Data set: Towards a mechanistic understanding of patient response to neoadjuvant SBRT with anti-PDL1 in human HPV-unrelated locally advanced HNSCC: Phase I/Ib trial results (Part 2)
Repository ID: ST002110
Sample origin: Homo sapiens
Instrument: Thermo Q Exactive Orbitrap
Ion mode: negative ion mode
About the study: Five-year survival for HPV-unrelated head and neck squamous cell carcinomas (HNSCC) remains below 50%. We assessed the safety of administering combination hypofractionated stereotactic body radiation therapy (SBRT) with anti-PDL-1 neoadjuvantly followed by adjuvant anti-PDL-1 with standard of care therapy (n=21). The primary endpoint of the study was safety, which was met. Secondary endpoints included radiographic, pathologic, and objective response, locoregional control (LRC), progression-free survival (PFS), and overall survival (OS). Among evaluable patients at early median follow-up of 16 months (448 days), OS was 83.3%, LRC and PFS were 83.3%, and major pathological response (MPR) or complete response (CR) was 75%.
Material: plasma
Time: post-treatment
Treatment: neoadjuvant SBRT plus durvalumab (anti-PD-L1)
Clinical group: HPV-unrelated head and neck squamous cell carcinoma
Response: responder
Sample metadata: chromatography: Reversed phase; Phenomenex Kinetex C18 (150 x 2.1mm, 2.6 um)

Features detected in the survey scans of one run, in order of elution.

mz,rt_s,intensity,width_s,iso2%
146.922,32,5.6e4,22,-
192.928,32,4.4e4,21,-
88.986,32,4.4e4,5,-
148.918,32,2.1e4,21,-
155.864,32,7.4e3,5,-
123.007,32,6.5e3,4,-
96.027,32,4.8e3,7,-
460.924,33,5.1e4,3,-
463.921,33,3.5e4,2,-
107.925,33,8.6e3,24,-
118.927,33,8.5e3,9,-
100.932,33,3.7e4,2,-
294.993,33,1.1e5,2,-
259.007,33,9.0e4,2,-
460.948,33,7.2e4,2,-
447.958,34,1.9e5,2,-
231.457,34,2.2e5,4,-
217.016,34,1.8e5,2,-
158.959,34,1.6e5,4,-
90.008,34,1.3e5,1,-
879.939,34,1.3e5,3,-
160.938,34,1.3e5,3,-
652.974,34,1.3e5,3,-
73.028,34,1.1e5,2,-
426.963,34,1.1e5,2,-
252.946,34,1.1e5,2,-
145.941,34,9.8e4,2,-
488.869,34,8.0e4,2,-
230.459,34,7.6e4,2,-
881.935,34,7.1e4,1,-
296.938,34,6.7e4,2,-
310.954,34,6.7e4,2,-
687.910,34,6.5e4,2,-
686.910,34,6.4e4,2,-
102.932,34,3.6e4,2,-
229.454,34,1.4e5,2,-
159.956,34,1.0e5,2,-
118.943,34,5.3e4,2,-
90.932,35,6.9e4,11,-
421.997,35,6.1e4,3,-
288.949,35,5.4e4,2,-
158.938,35,3.3e4,2,-
247.937,35,1.8e5,4,-
156.958,35,1.1e5,2,-
653.973,35,9.5e4,2,-
683.905,35,7.8e4,1,-
344.906,35,2.0e5,3,-
101.023,35,2.0e5,3,-
200.948,35,1.6e5,2,-
880.937,35,1.3e5,3,-
680.896,35,9.5e4,3,-
72.992,35,2.0e5,2,-
443.872,35,1.0e5,1,-
533.925,36,2.2e5,2,-
113.012,36,2.2e5,3,-
155.950,36,2.1e5,3,-
303.952,36,1.9e5,4,-
290.983,36,1.7e5,3,-
98.963,36,1.3e5,2,-
114.932,36,1.2e5,3,-
433.962,36,1.2e5,3,-
143.950,36,9.6e4,3,-
131.961,36,8.6e4,3,-
442.873,36,2.1e5,1,-
534.932,36,2.0e5,2,-
341.899,36,1.5e5,3,-
115.002,36,1.3e5,3,-
189.931,37,1.8e5,3,-
125.023,37,1.6e5,2,-
116.948,37,2.0e5,5,-
145.013,37,1.9e5,3,-
88.953,37,1.2e5,4,-
98.972,37,1.2e5,1,-
107.024,38,1.4e5,3,-
122.035,38,1.4e5,3,-
132.029,38,1.3e5,2,-
134.035,38,1.0e5,3,-
135.893,38,1.4e5,1,-
338.947,38,2.3e5,2,-
187.876,38,1.5e5,1,-
84.008,38,1.5e5,3,-
140.917,38,1.1e5,1,-
96.008,39,1.0e5,6,-
103.951,39,2.4e5,1,-
131.045,39,1.8e5,2,-
244.897,39,1.4e5,2,-
360.930,39,1.3e5,1,-
110.023,39,9.9e4,2,-
116.034,39,7.8e4,2,-
474.912,40,2.3e5,1,-
388.922,40,2.0e5,1,-
418.950,40,2.0e5,1,-
364.978,40,1.9e5,1,-
432.966,40,1.9e5,1,-
172.940,40,1.7e5,1,-
446.963,40,1.7e5,1,-
142.011,40,1.7e5,2,-
432.948,40,1.5e5,1,-
271.007,40,1.5e5,1,-
125.034,40,1.4e5,4,-
172.022,40,1.3e5,1,-
338.994,40,1.3e5,1,-
234.983,40,9.3e4,3,-
186.037,40,2.4e5,2,-
417.037,40,2.1e5,1,-
566.944,40,2.0e5,1,-
166.012,40,1.7e5,1,-
362.992,40,1.5e5,2,-
325.125,40,1.5e5,1,-
470.925,40,1.5e5,1,-
404.935,40,1.4e5,1,-
281.037,40,1.4e5,1,-
254.926,40,1.3e5,1,-
377.008,40,1.2e5,2,-
183.015,40,1.1e5,1,-
110.035,40,1.1e5,1,-
140.045,40,8.2e4,1,-
619.020,40,2.4e5,1,-
181.070,40,2.3e5,2,-
687.007,40,2.3e5,2,-
551.032,40,2.2e5,1,-
293.049,40,1.8e5,2,-
384.974,40,1.6e5,2,-
552.928,40,1.4e5,2,-
125.023,40,1.4e5,2,-
99.007,40,1.2e5,2,-
120.011,40,1.0e5,2,-
644.960,41,2.4e5,2,-
91.029,41,1.6e5,3,-
222.049,41,1.2e5,2,-
144.065,41,8.2e4,2,-
151.039,41,2.4e5,1,-
189.091,41,2.4e5,1,-
178.050,41,2.2e5,1,-
137.023,41,2.2e5,1,-
165.076,41,2.0e5,1,-
325.096,41,2.0e5,1,-
194.045,41,1.9e5,1,-
146.081,41,1.9e5,2,-
73.028,41,1.9e5,1,-
81.033,41,1.9e5,1,-
409.114,41,1.9e5,1,-
880.754,41,1.8e5,1,-
227.997,41,1.8e5,1,-
334.050,41,1.8e5,1,-
280.077,41,1.7e5,1,-
197.042,41,1.7e5,1,-
253.809,41,1.6e5,3,-
266.062,41,1.6e5,1,-
199.058,41,1.6e5,1,-
153.018,41,1.6e5,2,-
185.081,41,1.6e5,1,-
934.725,41,1.5e5,1,-
128.070,41,1.4e5,2,-
100.021,41,1.4e5,1,-
435.086,41,1.4e5,1,-
145.097,41,1.3e5,9,-
241.119,41,1.3e5,1,-
87.044,41,1.3e5,2,-
348.065,41,1.2e5,1,-
501.099,41,1.2e5,1,-
948.740,41,1.2e5,1,-
920.709,41,1.2e5,2,-
421.070,41,1.1e5,1,-
650.776,41,1.1e5,1,-
416.053,41,1.1e5,1,-
738.708,41,1.1e5,1,-
362.081,41,9.9e4,1,-
696.723,41,9.2e4,1,-
157.086,41,8.1e4,2,-
155.001,41,7.9e4,2,-
430.068,41,7.8e4,1,-
262.069,41,7.8e4,1,-
830.741,41,7.7e4,1,-
718.706,41,7.5e4,1,-
407.055,41,7.3e4,1,-
252.046,41,6.7e4,2,-
306.961,41,6.6e4,10,-
171.102,41,6.5e4,1,-
786.692,41,6.4e4,1,-
229.108,41,6.3e4,1,-
503.074,41,6.3e4,1,-
633.035,42,2.9e4,2,-
538.020,43,3.2e4,3,-
281.037,43,3.0e4,2,-
307.958,43,2.8e4,10,-
662.962,43,2.7e4,2,-
701.023,43,5.1e4,3,-
418.951,43,3.0e4,4,-
605.004,43,2.3e5,4,-
524.959,43,9.4e4,4,-
524.005,43,7.9e4,4,-
634.932,43,7.5e4,3,-
388.984,43,7.5e4,4,-
306.981,43,6.9e4,5,-
754.994,43,6.9e4,4,-
278.996,43,4.7e4,3,-
360.999,43,4.6e4,4,-
648.947,43,4.5e4,2,-
109.985,43,4.1e4,4,-
320.997,43,4.1e4,4,-
716.935,43,4.0e4,2,-
756.952,43,4.0e4,2,-
403.000,43,3.9e4,2,-
186.038,43,3.8e4,2,-
552.990,43,3.7e4,3,-
486.938,43,3.3e4,2,-
282.958,43,3.0e4,4,-
636.929,43,3.0e4,2,-
84.027,43,3.0e4,2,-
132.922,43,2.8e4,7,-
622.913,43,2.8e4,2,-
890.968,43,2.8e4,2,-
307.002,43,2.7e4,4,-
548.979,43,2.7e4,3,-
336.930,43,2.7e4,6,-
444.985,43,2.2e4,1,-
500.953,43,2.1e4,1,-
672.992,44,2.0e5,3,-
740.979,44,1.2e5,4,-
374.969,44,1.1e5,4,-
510.943,44,1.0e5,3,-
428.940,44,8.9e4,4,-
794.951,44,8.0e4,4,-
456.972,44,7.8e4,4,-
592.947,44,7.4e4,4,-
538.975,44,7.0e4,3,-
606.962,44,6.6e4,3,-
566.944,44,6.5e4,4,-
862.938,44,5.3e4,3,-
674.949,44,4.7e4,3,-
702.919,44,4.6e4,3,-
688.903,44,4.4e4,3,-
688.965,44,3.9e4,3,-
404.934,44,3.9e4,4,-
580.959,44,3.8e4,3,-
512.971,44,3.8e4,3,-
769.010,44,3.2e4,3,-
756.892,44,2.9e4,2,-
726.964,44,1.6e5,3,-
712.948,44,1.4e5,3,-
780.936,44,1.1e5,3,-
766.920,44,1.0e5,3,-
195.991,44,7.7e4,5,-
808.967,44,7.5e4,2,-
620.915,44,7.1e4,4,-
578.931,44,7.1e4,4,-
470.987,44,5.4e4,4,-
660.934,44,5.4e4,3,-
834.908,44,5.3e4,3,-
822.982,44,5.2e4,3,-
293.012,44,4.0e4,3,-
742.936,44,4.0e4,2,-
876.954,44,3.6e4,2,-
728.921,44,3.5e4,3,-
273.023,44,3.4e4,5,-
148.051,44,2.9e4,7,-
150.066,44,2.8e4,6,-
281.073,44,2.6e4,4,-
443.002,44,2.6e4,3,-
335.045,44,2.5e4,4,-
350.945,44,2.4e4,3,-
271.070,44,2.3e4,1,-
124.000,44,2.2e4,3,-
796.909,44,2.1e4,2,-
670.939,44,2.1e4,2,-
770.906,44,2.0e4,3,-
698.932,44,1.5e5,4,-
213.085,44,9.1e4,8,-
848.923,44,4.9e4,3,-
268.942,44,4.4e4,5,-
714.906,44,3.5e4,3,-
308.956,44,2.4e4,7,-
684.917,45,1.8e5,3,-
388.922,45,1.6e5,5,-
670.901,45,1.5e5,3,-
456.910,45,1.2e5,4,-
496.928,45,1.1e5,4,-
360.953,45,1.1e5,5,-
482.912,45,1.0e5,4,-
442.956,45,9.9e4,4,-
346.937,45,9.4e4,4,-
550.900,45,9.3e4,3,-
414.925,45,9.1e4,4,-
481.958,45,8.8e4,4,-
538.913,45,8.8e4,4,-
524.897,45,8.5e4,4,-
564.915,45,8.2e4,4,-
606.900,45,7.9e4,4,-
632.903,45,7.0e4,3,-
738.890,45,7.0e4,4,-
292.966,45,7.0e4,5,-
322.931,45,6.9e4,5,-
646.919,45,6.7e4,3,-
278.950,45,6.0e4,5,-
618.887,45,5.2e4,3,-
700.892,45,4.9e4,2,-
686.875,45,4.7e4,2,-
390.919,45,4.4e4,5,-
458.906,45,4.2e4,4,-
820.891,45,4.1e4,3,-
674.888,45,4.1e4,4,-
536.884,45,3.8e4,4,-
472.921,45,3.4e4,4,-
806.874,45,3.3e4,3,-
608.897,45,3.1e4,2,-
588.935,45,3.1e4,4,-
600.934,45,3.0e4,2,-
526.894,45,3.0e4,3,-
742.875,45,2.9e4,3,-
540.910,45,2.8e4,3,-
532.946,45,2.8e4,3,-
352.978,45,2.8e4,4,-
768.875,45,2.4e4,2,-
668.921,45,2.3e4,3,-
594.881,45,2.3e4,2,-
417.048,45,2.2e4,2,-
434.981,45,2.0e4,3,-
199.069,45,9.9e4,6,-
752.905,45,8.3e4,4,-
660.872,45,3.8e4,4,-
296.890,45,3.1e4,4,-
349.061,45,2.9e4,4,-
604.871,45,2.8e4,3,-
444.890,45,2.7e4,3,-
520.910,46,2.3e5,3,-
588.898,46,1.4e5,3,-
374.906,46,1.3e5,4,-
308.916,46,8.6e4,4,-
442.894,46,8.5e4,4,-
506.932,46,7.7e4,3,-
592.884,46,7.3e4,4,-
264.934,46,6.2e4,4,-
85.039,46,6.2e4,9,-
400.909,46,5.6e4,4,-
656.886,46,4.9e4,3,-
520.948,46,4.1e4,5,-
578.869,46,3.7e4,3,-
722.893,46,3.5e4,3,-
724.872,46,3.5e4,2,-
173.103,46,3.3e4,7,-
728.859,46,3.1e4,2,-
338.962,46,3.1e4,3,-
224.999,46,2.5e4,3,-
844.852,46,2.3e4,2,-
371.961,46,2.3e4,3,-
240.981,46,2.0e4,3,-
404.917,46,1.9e4,2,-
348.977,46,1.4e5,6,-
438.945,46,1.3e5,4,-
114.988,46,1.2e5,9,-
384.973,46,1.1e5,5,-
240.928,46,9.1e4,5,-
128.958,46,8.8e4,7,-
332.922,46,8.2e4,4,-
452.960,46,7.4e4,5,-
640.890,46,7.3e4,2,-
708.878,46,6.8e4,3,-
468.896,46,6.4e4,4,-
510.881,46,6.4e4,3,-
694.862,46,5.8e4,3,-
518.930,46,5.0e4,3,-
331.000,46,4.9e4,3,-
376.903,46,4.8e4,3,-
586.918,46,4.7e4,3,-
654.906,46,4.3e4,2,-
450.943,46,4.3e4,3,-
284.990,46,4.2e4,5,-
776.866,46,4.1e4,2,-
292.987,46,3.5e4,5,-
762.849,46,3.2e4,2,-
574.920,46,3.0e4,3,-
392.934,46,2.7e4,2,-
406.950,46,2.7e4,3,-
642.848,46,2.6e4,2,-
630.862,46,2.6e4,2,-
274.972,46,2.3e4,3,-
263.012,46,1.8e4,3,-
558.887,46,1.1e5,2,-
572.903,46,9.4e4,2,-
504.915,46,8.5e4,3,-
626.875,46,8.5e4,2,-
256.959,46,4.1e4,6,-
390.902,46,2.8e4,4,-
324.946,46,2.5e4,4,-
360.974,46,2.2e4,3,-
298.887,46,2.1e4,2,-
698.849,46,2.0e4,2,-
378.920,46,1.3e4,5,-
490.900,47,1.4e5,3,-
424.928,47,1.3e5,3,-
436.928,47,9.0e4,3,-
322.914,47,4.7e4,5,-
382.956,47,3.9e4,3,-
548.858,47,3.7e4,2,-
172.940,47,3.5e4,5,-
304.927,47,3.5e4,3,-
428.916,47,3.4e4,3,-
492.916,47,3.2e4,2,-
414.899,47,3.0e4,3,-
